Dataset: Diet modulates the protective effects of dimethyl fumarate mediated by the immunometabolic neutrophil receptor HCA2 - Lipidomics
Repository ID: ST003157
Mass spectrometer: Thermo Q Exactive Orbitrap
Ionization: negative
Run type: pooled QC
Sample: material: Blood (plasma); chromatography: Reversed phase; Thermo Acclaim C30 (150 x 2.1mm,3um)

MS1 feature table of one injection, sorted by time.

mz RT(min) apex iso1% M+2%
837.077 21.77 4.9e4 - -
784.830 21.77 4.9e4 - -
1010.841 21.77 4.9e4 - -
570.839 21.77 4.6e4 - -
1064.813 21.77 4.6e4 - -
500.853 21.77 4.6e4 - -
698.875 21.77 4.3e4 - -
638.827 21.77 4.2e4 - -
766.862 21.77 4.1e4 - -
932.825 21.77 4.1e4 - -
594.883 21.77 3.5e4 - -
1054.784 21.77 3.4e4 - -
772.806 21.77 3.4e4 - -
578.871 22.09 3.8e5 8 33
510.883 22.09 2.5e5 10 33
537.902 22.09 1.3e5 - -
592.886 22.09 1.3e5 - -
648.856 22.09 1.2e5 - -
497.140 22.09 1.1e5 19 -
315.042 22.09 1.0e5 - -
565.127 22.09 1.0e5 - -
701.103 22.09 9.0e4 24 -
524.899 22.09 8.4e4 - -
769.091 22.09 7.7e4 - -
429.152 22.09 7.7e4 29 -
442.895 22.09 6.9e4 - -
630.888 22.09 6.9e4 - -
459.328 22.09 6.5e4 - -
378.154 22.09 6.5e4 - -
500.854 22.09 5.0e4 - -
311.202 22.09 4.9e4 - -
527.873 22.09 4.4e4 - -
562.900 22.09 4.2e4 - -
632.927 22.09 4.2e4 - -
374.907 22.09 4.1e4 - -
594.884 22.09 4.0e4 - -
700.914 22.09 3.6e4 - -
674.889 22.09 3.5e4 - -
351.135 22.09 3.4e4 - -
646.859 22.14 3.6e5 - -
728.862 22.14 1.7e5 - -
316.948 22.14 1.4e5 - -
704.820 22.14 8.4e4 - -
636.831 22.14 7.5e4 - -
568.842 22.14 7.4e4 - -
706.816 22.14 5.5e4 - -
663.850 22.14 5.4e4 - -
638.829 22.14 5.3e4 - -
774.804 22.14 5.2e4 - -
1056.781 22.14 4.5e4 - -
570.839 22.14 4.5e4 - -
854.808 22.14 4.4e4 - -
742.877 22.14 4.4e4 - -
848.867 22.14 4.3e4 - -
799.825 22.14 4.1e4 - -
469.914 22.14 4.0e4 - -
718.832 22.14 3.8e4 - -
988.793 22.19 5.9e4 - -
866.837 22.19 5.8e4 - -
619.906 22.19 5.1e4 - -
918.810 22.24 1.9e5 18 43
1122.770 22.24 6.6e4 - -
976.768 22.24 4.8e4 - -
891.859 22.24 4.5e4 - -
935.800 22.24 3.7e4 48 -
1044.755 22.24 3.5e4 - -
714.846 22.29 3.5e5 17 35
782.834 22.29 3.3e5 12 35
850.822 22.29 2.4e5 19 36
864.838 22.29 1.7e5 - -
796.850 22.29 1.6e5 15 33
986.797 22.29 1.6e5 - -
605.890 22.29 1.5e5 19 -
932.826 22.29 1.4e5 18 37
660.874 22.29 1.4e5 - -
384.936 22.29 1.4e5 - -
673.878 22.29 1.3e5 - -
741.865 22.29 1.2e5 - -
752.906 22.29 1.2e5 - -
1054.783 22.29 1.1e5 30 -
1068.799 22.29 9.5e4 26 32
809.853 22.29 8.0e4 55 -
633.115 22.29 7.8e4 29 -
840.794 22.29 7.5e4 - -
772.807 22.29 7.2e4 - -
766.862 22.29 6.7e4 43 -
905.066 22.29 6.6e4 34 -
834.851 22.29 6.3e4 49 -
908.783 22.29 6.0e4 - -
973.055 22.29 5.6e4 - -
595.862 22.29 5.5e4 - -
730.860 22.29 5.2e4 - -
755.882 22.29 5.2e4 - -
970.828 22.29 5.1e4 - -
687.894 22.29 5.1e4 - -
731.836 22.29 4.6e4 - -
842.791 22.29 4.6e4 - -
922.796 22.29 4.3e4 - -
647.861 22.29 4.3e4 - -
1041.042 22.29 4.2e4 - -
